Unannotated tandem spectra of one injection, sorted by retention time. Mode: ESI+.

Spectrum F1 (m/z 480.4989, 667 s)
mz: [140.072, 158.963, 162.939, 172.118, 225.798, 226.952, 242.928, 243.939, 256.263, 256.977, 257.302, 259.321, 345.000, 353.181, 375.111, 431.909, 441.297, 441.391, 442.301, 443.303, 445.278, 478.502]
intensity: [4.89, 11.33, 4.32, 4.22, 5.86, 6.91, 5.47, 5.09, 7.01, 5.28, 5.66, 4.22, 4.32, 4.41, 5.09, 5.95, 100.00, 4.80, 30.71, 7.97, 4.22, 5.57]

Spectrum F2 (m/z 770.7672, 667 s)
mz: [90.980, 158.966, 222.108, 226.951, 227.002, 227.954, 294.944, 362.926, 363.927, 422.873, 430.915, 431.927, 498.901, 499.890, 525.825, 566.886, 567.909, 634.872, 702.880, 729.633, 767.692, 768.400]
intensity: [9.09, 20.75, 9.09, 100.00, 10.63, 6.86, 7.20, 15.10, 7.03, 7.20, 24.87, 8.92, 17.66, 7.89, 7.37, 20.75, 6.86, 28.64, 12.01, 7.55, 9.61, 8.23]

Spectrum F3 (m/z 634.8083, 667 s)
mz: [158.964, 159.968, 213.137, 214.812, 220.130, 226.952, 227.954, 360.914, 362.929, 363.927, 430.913, 441.298, 457.274, 498.905, 509.207, 524.370, 565.741, 566.890, 569.383, 570.471, 631.450, 632.437]
intensity: [61.23, 9.15, 9.59, 10.24, 10.24, 100.00, 25.05, 10.68, 87.60, 9.15, 54.88, 9.59, 9.37, 18.74, 11.77, 13.07, 9.59, 9.59, 29.86, 10.02, 16.77, 11.33]

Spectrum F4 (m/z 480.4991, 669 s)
mz: [141.162, 158.965, 210.120, 226.950, 256.295, 301.216, 302.842, 316.169, 343.817, 348.933, 364.903, 369.771, 385.247, 385.897, 406.766, 439.284, 441.297, 441.893, 442.302, 443.302, 470.987, 478.921]
intensity: [5.09, 4.38, 4.78, 11.26, 5.28, 5.88, 4.69, 4.78, 5.09, 4.59, 5.28, 4.49, 4.98, 4.59, 4.88, 7.88, 100.00, 4.78, 26.72, 11.46, 4.69, 5.09]

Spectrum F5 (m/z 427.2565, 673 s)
mz: [146.118, 158.969, 184.884, 225.135, 226.952, 243.198, 258.889, 343.169, 357.143, 383.127, 385.190, 386.997, 387.358, 424.457, 425.284]
intensity: [10.57, 15.04, 7.52, 10.57, 100.00, 7.12, 7.12, 7.93, 10.57, 6.91, 7.12, 8.33, 9.55, 15.65, 9.15]

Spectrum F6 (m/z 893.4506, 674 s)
mz: [226.952, 362.927, 498.898, 504.248, 533.245, 539.246, 540.249, 550.251, 551.253, 592.264, 593.260, 594.273, 609.265, 610.275, 611.275, 612.284, 812.780, 888.568, 889.574, 889.694, 890.581, 891.613]
intensity: [30.25, 11.27, 11.66, 11.86, 16.00, 33.98, 21.94, 30.64, 21.94, 38.75, 25.88, 15.61, 17.59, 36.77, 64.21, 16.21, 11.86, 20.15, 100.00, 11.07, 78.27, 15.22]

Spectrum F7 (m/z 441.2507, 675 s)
mz: [226.952, 242.924, 306.893, 315.164, 371.164, 438.227, 438.503, 439.280, 439.507]
intensity: [7.70, 3.19, 3.77, 3.38, 3.92, 3.68, 100.00, 6.66, 45.86]

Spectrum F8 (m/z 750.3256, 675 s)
mz: [226.954, 252.906, 270.989, 273.139, 298.924, 362.923, 437.179, 453.244, 471.143, 538.055, 550.758, 579.334, 653.311, 654.327, 695.354, 709.380, 710.379, 711.380, 712.378, 713.391, 746.854, 747.844]
intensity: [15.00, 8.38, 6.62, 6.76, 7.65, 10.14, 6.91, 7.21, 7.79, 6.91, 6.47, 6.91, 7.35, 7.94, 6.91, 99.27, 49.27, 100.00, 28.98, 10.00, 12.65, 12.65]

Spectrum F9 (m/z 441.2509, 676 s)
mz: [158.965, 208.948, 210.935, 226.952, 246.949, 249.112, 316.155, 325.777, 327.914, 371.159, 372.164, 383.879, 391.214, 398.114, 412.496, 423.758, 438.275, 438.503, 439.270, 439.282, 439.422, 439.507]
intensity: [6.75, 3.44, 4.27, 8.20, 3.51, 3.24, 8.13, 3.24, 3.58, 6.41, 4.89, 3.93, 3.65, 3.44, 3.79, 3.65, 3.24, 100.00, 3.31, 4.82, 5.03, 73.49]

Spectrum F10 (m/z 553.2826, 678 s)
mz: [156.994, 200.947, 310.290, 395.280, 441.219, 441.264, 442.296, 450.989, 467.836, 497.215, 497.281, 498.278, 499.224, 499.287, 510.822, 543.379, 550.441, 550.590, 550.625, 550.707, 551.354, 551.633]
intensity: [4.03, 4.46, 3.68, 4.03, 15.52, 3.60, 3.60, 3.43, 3.77, 3.77, 100.00, 30.25, 3.68, 5.14, 4.20, 3.86, 3.60, 3.60, 6.26, 3.86, 6.77, 4.80]

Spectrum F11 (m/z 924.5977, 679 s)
mz: [158.961, 226.949, 307.111, 363.172, 364.174, 393.337, 394.346, 395.348, 475.295, 476.306, 532.279, 533.244, 565.966, 591.259, 592.275, 593.270, 679.298, 920.564, 921.557, 922.006, 922.565, 923.012]
intensity: [8.83, 22.39, 8.18, 11.19, 8.40, 10.22, 100.00, 24.33, 18.73, 16.58, 10.33, 7.97, 7.21, 10.98, 8.07, 8.61, 10.77, 27.56, 26.27, 39.50, 7.86, 15.82]

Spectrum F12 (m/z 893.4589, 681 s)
mz: [158.968, 226.955, 477.223, 518.221, 539.241, 540.246, 549.243, 550.254, 551.261, 559.232, 560.230, 592.262, 593.266, 594.260, 609.271, 610.272, 611.275, 612.283, 888.552, 889.568, 890.575, 891.539]
intensity: [14.78, 24.22, 17.57, 14.98, 59.91, 18.66, 12.94, 17.75, 19.23, 17.19, 14.78, 24.95, 16.46, 16.08, 24.40, 34.20, 39.18, 34.57, 14.98, 100.00, 40.67, 16.46]

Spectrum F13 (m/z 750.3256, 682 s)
mz: [653.311, 693.345, 694.357, 696.333, 709.379, 710.384, 711.379, 712.380, 713.387, 746.848, 747.849]
intensity: [3.05, 3.81, 3.50, 5.37, 100.00, 41.75, 50.54, 26.49, 5.06, 7.35, 4.03]

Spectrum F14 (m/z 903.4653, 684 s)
mz: [226.952, 362.931, 430.912, 504.260, 505.219, 520.244, 521.249, 537.230, 538.258, 555.235, 565.245, 566.886, 581.213, 587.263, 609.259, 625.263, 626.278, 631.256, 634.883, 770.860, 885.557, 886.559]
intensity: [100.00, 34.27, 24.37, 16.50, 16.50, 26.15, 17.51, 31.48, 27.41, 17.77, 40.10, 23.35, 52.05, 28.42, 17.51, 36.04, 27.41, 91.40, 17.01, 19.81, 36.55, 21.58]

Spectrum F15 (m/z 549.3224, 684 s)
mz: [113.138, 124.127, 188.983, 193.024, 211.016, 218.922, 223.136, 226.954, 254.282, 284.288, 296.256, 305.136, 314.244, 323.146, 323.177, 397.888, 432.531, 478.300, 497.290, 521.599, 546.378, 547.372]
intensity: [48.77, 52.43, 50.00, 62.22, 58.53, 50.00, 58.53, 91.47, 85.35, 50.00, 53.66, 65.88, 47.57, 100.00, 50.00, 51.23, 64.63, 57.33, 76.82, 58.53, 80.48, 53.66]

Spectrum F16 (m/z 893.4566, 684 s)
mz: [226.953, 266.188, 532.239, 539.240, 540.244, 541.246, 549.245, 550.255, 551.253, 571.270, 592.267, 593.266, 594.264, 608.269, 609.269, 610.273, 611.278, 889.575, 889.668, 890.579, 890.665, 891.588]
intensity: [13.67, 7.78, 11.93, 51.07, 41.55, 10.99, 8.72, 15.01, 26.81, 7.78, 29.88, 20.64, 14.88, 10.59, 16.49, 25.07, 42.24, 100.00, 13.94, 41.55, 17.43, 15.69]

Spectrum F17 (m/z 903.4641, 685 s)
mz: [226.952, 362.926, 394.348, 430.917, 498.898, 520.242, 521.257, 537.231, 538.255, 539.261, 565.244, 566.893, 581.216, 587.260, 606.276, 625.263, 631.250, 634.882, 702.861, 770.854, 838.826, 901.544]
intensity: [86.93, 31.65, 25.58, 61.92, 17.97, 41.20, 19.73, 27.15, 27.94, 19.73, 45.70, 50.76, 21.29, 21.29, 23.83, 68.94, 100.00, 66.58, 64.86, 74.99, 17.97, 20.90]

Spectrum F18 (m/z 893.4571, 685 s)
mz: [158.966, 226.951, 520.213, 532.236, 538.243, 539.243, 540.246, 541.238, 550.248, 551.251, 560.238, 592.264, 593.270, 609.269, 610.269, 611.275, 612.282, 888.574, 889.576, 889.685, 890.576, 891.578]
intensity: [12.30, 16.70, 15.82, 15.64, 20.39, 100.00, 33.03, 13.88, 31.10, 16.87, 15.64, 43.24, 20.39, 40.77, 61.33, 61.18, 18.80, 12.83, 83.84, 13.18, 38.31, 19.86]

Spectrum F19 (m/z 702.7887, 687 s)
mz: [85.120, 158.964, 220.870, 226.283, 226.953, 235.129, 246.130, 290.107, 362.930, 401.220, 402.251, 404.146, 430.914, 431.915, 432.907, 444.867, 474.753, 498.904, 566.892, 569.389, 698.990, 699.476]
intensity: [7.96, 27.34, 8.31, 7.96, 64.21, 15.75, 11.42, 10.03, 13.32, 7.61, 9.52, 10.21, 100.00, 10.72, 12.63, 7.79, 10.03, 18.16, 25.10, 11.59, 8.83, 7.96]

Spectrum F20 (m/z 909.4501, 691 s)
mz: [158.963, 226.954, 362.926, 494.568, 537.227, 538.229, 555.237, 556.244, 566.892, 573.241, 581.220, 582.216, 587.266, 588.264, 613.237, 631.253, 632.256, 634.874, 702.860, 770.850, 905.575, 906.575]
intensity: [9.18, 35.90, 18.88, 32.10, 35.23, 10.98, 24.56, 10.98, 15.30, 10.01, 33.22, 9.26, 14.41, 15.82, 22.55, 100.00, 50.18, 19.10, 24.03, 13.36, 24.34, 18.96]

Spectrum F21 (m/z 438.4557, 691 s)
mz: [127.108, 158.960, 164.167, 186.890, 200.958, 214.252, 226.149, 242.286, 243.285, 252.878, 253.889, 284.286, 301.176, 305.175, 347.293, 372.165, 384.356, 389.461, 389.921]
intensity: [47.38, 56.59, 56.59, 56.59, 53.96, 100.00, 60.55, 43.41, 48.69, 57.90, 47.38, 53.96, 67.14, 53.96, 48.69, 69.76, 61.86, 53.96, 53.96]

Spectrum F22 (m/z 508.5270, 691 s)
mz: [158.976, 171.071, 227.955, 235.133, 284.302, 285.280, 295.318, 300.047, 302.178, 303.186, 372.353, 373.014, 390.845, 441.301, 464.523, 478.518, 491.551, 492.555, 505.450, 506.465, 506.518, 506.561]
intensity: [65.15, 49.42, 47.18, 39.31, 44.93, 49.42, 43.82, 50.55, 48.31, 40.44, 50.55, 41.58, 43.82, 100.00, 44.93, 46.07, 56.18, 74.13, 74.13, 40.44, 84.27, 41.58]

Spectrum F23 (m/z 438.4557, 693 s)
mz: [215.262, 233.904, 294.221, 300.975, 301.006, 301.177, 315.155, 365.262, 369.206, 371.159, 372.180, 398.139, 406.712, 436.394]
intensity: [74.30, 51.33, 54.03, 58.10, 68.90, 64.83, 51.33, 58.10, 55.40, 100.00, 50.00, 59.43, 67.53, 52.70]

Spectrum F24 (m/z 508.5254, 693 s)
mz: [184.893, 225.114, 226.954, 242.295, 254.279, 256.300, 257.300, 270.318, 270.986, 275.236, 356.380, 369.956, 371.153, 374.892, 387.370, 441.288, 441.318, 442.314, 451.889, 469.345, 491.740, 506.560]
intensity: [47.31, 45.13, 89.23, 45.13, 47.31, 46.22, 50.52, 76.32, 40.86, 44.07, 43.01, 45.13, 100.00, 48.39, 52.69, 68.81, 53.74, 43.01, 46.22, 77.41, 41.92, 93.57]

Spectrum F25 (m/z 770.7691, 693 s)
mz: [61.080, 158.964, 182.898, 226.793, 226.952, 301.179, 314.791, 362.924, 363.958, 391.297, 417.008, 418.021, 430.917, 431.915, 473.074, 480.771, 498.901, 499.914, 503.346, 521.331, 566.884, 727.473]
intensity: [13.81, 34.16, 14.03, 10.18, 100.00, 10.63, 12.22, 19.01, 11.99, 11.54, 15.61, 15.61, 44.12, 10.63, 12.67, 11.31, 35.96, 10.41, 10.18, 12.45, 34.62, 16.28]

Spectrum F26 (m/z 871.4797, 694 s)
mz: [533.255, 534.258, 535.259, 592.268, 593.275, 594.278, 595.280]
intensity: [32.15, 14.28, 4.49, 34.75, 100.00, 35.72, 5.09]

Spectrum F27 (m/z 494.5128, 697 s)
mz: [106.031, 109.888, 158.964, 193.882, 226.952, 242.285, 270.315, 294.941, 362.929, 363.791, 376.304, 447.777, 452.483, 460.058, 466.958, 472.960, 475.813, 492.441, 492.550]
intensity: [5.55, 6.23, 16.85, 5.26, 100.00, 7.99, 9.45, 8.96, 27.27, 5.35, 5.16, 10.42, 6.62, 4.97, 5.06, 4.97, 5.16, 7.21, 12.27]

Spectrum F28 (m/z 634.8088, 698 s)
mz: [90.975, 146.098, 158.963, 226.916, 226.952, 232.133, 282.322, 299.144, 312.183, 362.927, 363.923, 364.929, 379.302, 430.913, 432.941, 499.897, 521.292, 530.117, 569.380, 606.897, 631.441, 632.964]
intensity: [9.93, 9.05, 44.51, 8.86, 100.00, 10.11, 9.22, 7.45, 9.22, 73.58, 8.86, 7.80, 8.69, 36.18, 14.18, 7.62, 8.15, 8.33, 12.59, 8.86, 17.72, 7.62]

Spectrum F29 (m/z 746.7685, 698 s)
mz: [226.951, 228.968, 237.112, 243.946, 282.894, 356.252, 402.372, 430.915, 522.607, 578.276, 608.860, 640.443, 653.353, 674.840, 693.363, 694.343, 705.520, 709.381, 710.387, 711.383, 743.626, 744.833]
intensity: [3.91, 4.67, 3.91, 3.82, 3.74, 3.65, 4.42, 6.20, 3.91, 4.16, 3.82, 4.50, 4.76, 3.65, 5.86, 5.61, 3.65, 100.00, 37.30, 11.30, 3.91, 8.07]

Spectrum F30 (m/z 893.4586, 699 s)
mz: [226.954, 362.931, 538.229, 539.242, 540.245, 541.242, 570.264, 583.236, 592.264, 593.265, 610.271, 611.277, 615.253, 616.254, 888.570, 889.573, 890.576, 891.575, 891.687]
intensity: [5.60, 3.02, 4.20, 100.00, 38.74, 8.13, 3.08, 3.05, 4.08, 3.45, 4.66, 8.62, 7.53, 4.77, 10.92, 23.80, 12.41, 3.16, 3.82]

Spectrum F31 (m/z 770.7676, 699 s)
mz: [90.983, 147.115, 158.961, 168.218, 173.154, 226.953, 241.002, 296.907, 321.912, 362.927, 430.913, 431.927, 473.075, 474.069, 498.903, 566.888, 634.873, 635.867, 702.867, 729.548, 768.463, 768.700]
intensity: [9.15, 8.93, 17.65, 8.72, 9.15, 100.00, 14.16, 11.55, 9.15, 26.81, 46.63, 10.46, 8.93, 11.33, 35.08, 35.30, 32.89, 8.93, 9.15, 11.77, 10.02, 11.11]

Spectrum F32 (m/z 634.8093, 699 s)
mz: [59.021, 64.055, 158.966, 226.954, 227.951, 227.984, 294.948, 361.149, 362.927, 363.930, 363.985, 430.915, 431.919, 432.921, 498.894, 542.859, 569.376, 570.382, 597.508, 598.915, 631.427, 632.445]
intensity: [10.99, 8.52, 51.32, 100.00, 7.57, 8.33, 7.95, 8.71, 77.83, 8.52, 9.66, 52.29, 13.26, 8.14, 12.70, 9.66, 21.59, 17.42, 8.14, 7.76, 12.88, 8.90]

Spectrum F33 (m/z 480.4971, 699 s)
mz: [158.962, 226.946, 244.936, 252.912, 256.258, 267.140, 313.997, 315.105, 326.337, 339.253, 383.731, 407.736, 430.910, 440.984, 441.300, 442.297, 459.337, 461.374, 478.178]
intensity: [20.64, 19.59, 21.17, 22.23, 16.93, 23.28, 22.23, 20.64, 19.59, 24.88, 21.17, 21.17, 21.70, 30.18, 100.00, 56.65, 19.59, 20.64, 19.59]

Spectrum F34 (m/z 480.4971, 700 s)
mz: [175.958, 226.958, 242.292, 242.931, 243.943, 254.288, 255.770, 256.260, 256.292, 271.317, 295.174, 310.908, 316.953, 371.186, 408.359, 441.299, 464.518, 478.298]
intensity: [14.40, 14.80, 26.01, 14.40, 19.21, 17.61, 16.81, 14.40, 18.01, 14.00, 16.81, 17.21, 15.60, 14.80, 17.61, 100.00, 15.60, 18.81]

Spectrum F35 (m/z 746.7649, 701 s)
mz: [226.946, 243.943, 275.162, 333.238, 336.933, 359.189, 371.907, 396.730, 405.256, 430.914, 496.554, 571.219, 653.314, 690.850, 693.344, 699.025, 709.062, 709.381, 710.378, 711.383, 744.503, 744.995]
intensity: [6.51, 6.51, 6.51, 6.37, 6.79, 6.51, 6.65, 7.21, 10.19, 8.63, 6.93, 6.79, 8.91, 6.79, 18.38, 8.77, 6.51, 100.00, 41.16, 21.36, 6.51, 7.92]

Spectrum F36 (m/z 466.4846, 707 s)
mz: [90.974, 158.970, 214.249, 242.282, 265.963, 352.813, 399.063, 463.380, 464.515]
intensity: [63.34, 61.65, 73.32, 60.01, 66.67, 58.32, 68.30, 69.99, 100.00]

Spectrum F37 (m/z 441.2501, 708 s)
mz: [177.044, 207.970, 226.858, 239.018, 242.279, 294.001, 295.233, 302.180, 310.671, 319.971, 328.234, 373.251, 376.387, 391.166, 395.152, 398.030, 406.220, 438.274, 438.503, 438.895, 439.278, 439.506]
intensity: [4.80, 5.21, 5.21, 5.51, 4.29, 4.39, 4.39, 8.78, 5.82, 4.49, 4.29, 4.39, 4.90, 4.90, 4.70, 4.29, 5.51, 4.49, 100.00, 4.70, 5.11, 45.25]

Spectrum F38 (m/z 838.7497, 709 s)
mz: [142.937, 158.966, 175.116, 226.953, 227.955, 294.938, 362.927, 430.915, 466.549, 498.900, 566.889, 567.894, 576.157, 634.870, 702.859, 703.870, 706.627, 770.844, 796.945, 820.891, 825.643, 835.610]
intensity: [9.17, 14.22, 7.50, 100.00, 13.00, 26.90, 28.59, 47.56, 7.95, 13.76, 88.09, 14.37, 7.50, 34.72, 68.36, 12.38, 15.60, 25.68, 9.48, 7.50, 7.18, 8.72]

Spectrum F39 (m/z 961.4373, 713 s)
mz: [226.951, 480.553, 508.570, 539.241, 540.245, 541.248, 561.222, 562.240, 570.256, 605.216, 614.257, 615.261, 616.258, 782.602, 893.555, 894.555, 895.558, 915.538, 916.541, 933.557, 958.666, 959.652]
intensity: [8.03, 4.64, 4.64, 100.00, 44.68, 9.67, 12.38, 9.86, 5.80, 10.44, 5.03, 13.54, 6.29, 5.03, 29.10, 15.86, 15.48, 18.66, 9.09, 5.71, 4.64, 4.84]

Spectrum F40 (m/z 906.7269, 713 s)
mz: [158.965, 226.951, 498.901, 520.238, 522.603, 537.234, 538.236, 555.231, 556.230, 566.884, 581.219, 587.263, 600.221, 613.244, 625.259, 631.249, 632.254, 634.879, 702.857, 770.854, 903.554, 904.562]
intensity: [25.56, 88.92, 19.91, 18.32, 16.75, 32.57, 15.61, 28.52, 15.83, 20.81, 25.34, 24.44, 14.93, 21.72, 26.03, 100.00, 37.33, 22.85, 21.50, 20.59, 39.60, 35.30]

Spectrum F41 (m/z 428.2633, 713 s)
mz: [71.966, 77.989, 131.083, 134.097, 136.035, 158.964, 168.063, 170.059, 226.912, 226.951, 227.955, 247.108, 294.931, 312.295, 356.215, 357.214, 358.202, 359.210, 360.230, 362.923, 380.427, 388.023]
intensity: [5.80, 5.95, 5.66, 5.22, 6.24, 18.43, 5.80, 6.38, 5.22, 100.00, 7.55, 7.84, 5.80, 6.38, 29.32, 16.98, 4.64, 16.54, 6.68, 6.24, 6.53, 7.69]

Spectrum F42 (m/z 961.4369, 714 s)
mz: [190.908, 226.954, 480.543, 539.240, 540.245, 541.252, 542.224, 561.221, 562.232, 605.214, 614.253, 615.256, 616.254, 619.225, 893.555, 894.556, 895.548, 915.534, 916.537, 917.559, 933.546, 959.710]
intensity: [7.27, 17.42, 9.23, 100.00, 36.11, 9.11, 7.61, 15.11, 8.31, 10.96, 8.07, 12.81, 9.00, 7.27, 39.21, 28.03, 11.99, 41.53, 21.11, 9.57, 6.92, 10.03]

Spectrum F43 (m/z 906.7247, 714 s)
mz: [226.954, 294.940, 362.929, 430.911, 520.245, 533.255, 537.226, 538.232, 539.261, 555.236, 556.239, 558.230, 581.215, 582.210, 587.261, 613.246, 627.281, 631.252, 632.251, 770.841, 903.568, 904.579]
intensity: [66.85, 19.49, 22.84, 33.72, 23.40, 18.66, 30.91, 26.73, 20.62, 31.20, 21.73, 20.34, 44.85, 29.25, 38.99, 18.38, 23.95, 100.00, 72.17, 30.08, 21.17, 70.21]

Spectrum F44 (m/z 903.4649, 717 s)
mz: [226.953, 294.936, 362.927, 430.913, 460.226, 498.900, 521.245, 538.242, 566.881, 576.269, 581.225, 587.258, 625.263, 631.253, 634.877, 702.863, 770.852, 838.840, 895.552, 900.539, 901.544, 901.719]
intensity: [100.00, 20.26, 20.26, 48.00, 21.61, 26.40, 18.93, 26.40, 32.01, 21.61, 19.74, 22.13, 36.53, 53.33, 51.20, 79.20, 64.01, 28.80, 23.73, 26.13, 20.01, 31.47]

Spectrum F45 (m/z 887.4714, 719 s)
mz: [475.205, 503.244, 531.237, 532.246, 536.238, 539.242, 540.246, 548.244, 549.252, 550.250, 559.233, 560.226, 591.259, 592.262, 608.262, 609.272, 610.274, 615.256, 869.561, 884.709]
intensity: [4.16, 4.59, 7.03, 5.41, 3.09, 100.00, 3.09, 3.48, 11.10, 7.03, 3.91, 3.23, 19.00, 9.89, 9.15, 34.57, 17.73, 6.52, 3.00, 3.03]

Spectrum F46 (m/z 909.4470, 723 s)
mz: [226.952, 494.566, 498.900, 537.228, 539.242, 543.197, 555.234, 556.238, 566.899, 567.898, 572.243, 581.210, 582.214, 615.245, 631.246, 632.252, 633.264, 634.878, 702.857, 770.856, 906.566, 907.613]
intensity: [100.00, 35.86, 22.44, 18.28, 19.90, 15.27, 18.28, 16.43, 15.50, 16.89, 14.58, 30.54, 17.13, 17.82, 84.43, 36.56, 22.92, 37.01, 29.39, 26.15, 16.89, 16.43]

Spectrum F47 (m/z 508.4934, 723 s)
mz: [133.988, 158.957, 200.954, 243.126, 250.002, 257.274, 262.278, 318.794, 322.258, 332.163, 356.710, 434.369, 437.391, 441.299, 442.305, 469.328, 470.344, 475.317, 505.508, 506.387, 506.525, 506.574]
intensity: [70.95, 82.26, 59.65, 100.00, 62.91, 96.78, 61.31, 62.91, 70.95, 75.78, 67.74, 75.78, 66.13, 66.13, 66.13, 75.78, 58.04, 61.31, 72.56, 75.78, 62.91, 100.00]

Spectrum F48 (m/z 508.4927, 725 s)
mz: [102.102, 241.103, 256.261, 257.265, 257.312, 268.305, 270.314, 285.306, 286.298, 298.307, 310.311, 316.789, 336.745, 338.245, 346.339, 365.801, 407.875, 414.701, 426.470, 441.304, 453.807, 505.334]
intensity: [48.17, 35.46, 100.00, 67.26, 48.17, 35.46, 39.08, 36.35, 37.27, 40.90, 36.35, 36.35, 44.56, 42.73, 36.35, 46.35, 35.46, 37.27, 36.35, 43.62, 35.46, 39.08]

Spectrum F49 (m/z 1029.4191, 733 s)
mz: [226.952, 283.999, 494.561, 522.596, 538.237, 539.240, 540.242, 541.240, 541.621, 542.222, 582.197, 583.237, 614.249, 615.260, 616.271, 871.562, 893.548, 894.557, 895.564, 897.569, 937.509, 962.542]
intensity: [11.47, 6.96, 10.86, 17.82, 9.28, 100.00, 44.07, 11.72, 6.23, 7.81, 6.84, 8.79, 9.03, 17.09, 11.96, 10.99, 43.82, 31.01, 17.33, 7.45, 9.64, 8.06]

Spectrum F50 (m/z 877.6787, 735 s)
mz: [534.258, 535.261, 593.273, 594.278, 595.281, 596.282, 872.577, 873.579, 874.581, 875.586]
intensity: [7.76, 12.73, 9.99, 24.61, 23.01, 5.65, 7.26, 100.00, 71.34, 16.75]

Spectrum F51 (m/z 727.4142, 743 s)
mz: [122.092, 193.087, 282.314, 341.172, 345.340, 434.333, 460.390, 469.714, 524.817, 628.279, 641.464, 681.925, 684.917, 685.435, 686.236, 686.437, 686.987, 687.443, 688.445, 691.889, 725.536]
intensity: [3.93, 3.75, 3.40, 3.05, 3.23, 3.93, 3.32, 3.84, 3.84, 3.40, 3.40, 3.32, 3.93, 100.00, 3.67, 65.97, 3.58, 10.82, 3.40, 3.05, 4.45]

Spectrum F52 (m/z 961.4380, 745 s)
mz: [226.950, 528.073, 538.231, 539.241, 540.244, 541.244, 561.223, 562.222, 570.256, 583.234, 605.213, 606.229, 614.254, 615.250, 616.266, 893.552, 894.558, 895.552, 915.539, 916.531, 917.545, 933.548]
intensity: [7.93, 4.35, 5.03, 100.00, 32.93, 13.72, 17.08, 11.51, 5.72, 4.88, 4.42, 6.02, 6.48, 11.82, 9.22, 36.35, 24.85, 6.86, 18.52, 19.97, 9.83, 6.25]

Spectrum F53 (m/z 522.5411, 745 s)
mz: [228.104, 242.248, 268.302, 270.317, 271.320, 282.321, 323.165, 330.841, 336.340, 395.346, 405.855, 430.921, 484.977, 492.754, 519.703, 520.257, 520.398]
intensity: [21.88, 17.41, 26.37, 100.00, 19.41, 23.39, 18.41, 25.37, 24.37, 19.41, 21.39, 17.91, 18.90, 26.37, 17.91, 18.41, 19.90]

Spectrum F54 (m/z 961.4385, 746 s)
mz: [226.953, 294.940, 539.241, 539.307, 540.244, 541.248, 561.222, 562.231, 583.222, 605.202, 614.252, 615.255, 616.257, 893.552, 894.553, 895.557, 915.534, 916.534, 917.543, 933.537, 957.725, 958.717]
intensity: [8.86, 6.52, 100.00, 8.08, 54.54, 8.70, 16.63, 7.62, 6.29, 7.46, 4.74, 12.04, 6.99, 60.55, 53.61, 22.38, 59.13, 31.47, 19.27, 6.99, 5.44, 7.23]

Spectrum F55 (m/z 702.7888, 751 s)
mz: [158.965, 160.968, 226.952, 294.937, 298.914, 362.927, 363.930, 384.162, 430.914, 431.919, 432.923, 466.539, 495.267, 498.904, 566.892, 567.963, 568.931, 621.378, 661.808, 662.223, 699.707, 700.955]
intensity: [25.61, 5.28, 64.21, 5.40, 5.02, 13.65, 5.02, 5.15, 100.00, 11.97, 6.95, 5.02, 9.01, 6.82, 13.65, 5.40, 6.05, 6.05, 6.82, 5.28, 5.28, 6.18]

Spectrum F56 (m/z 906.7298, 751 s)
mz: [226.952, 249.149, 294.943, 362.929, 430.917, 498.903, 516.246, 520.251, 537.223, 555.227, 566.884, 575.264, 581.216, 593.257, 631.255, 632.260, 634.873, 661.299, 702.878, 770.861, 903.565, 904.568]
intensity: [100.00, 13.49, 10.14, 30.03, 17.22, 16.55, 11.08, 12.95, 15.22, 10.14, 13.22, 10.02, 13.62, 10.28, 28.98, 18.82, 21.77, 12.15, 17.90, 16.42, 14.01, 11.88]

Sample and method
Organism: Cyanobacteria
Acquired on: maXis
Preparation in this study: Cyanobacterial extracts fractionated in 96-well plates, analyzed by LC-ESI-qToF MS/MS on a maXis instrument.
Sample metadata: method: LC-ESI-qToF MS/MS, maXis
Project: Cyanobacteria
Repository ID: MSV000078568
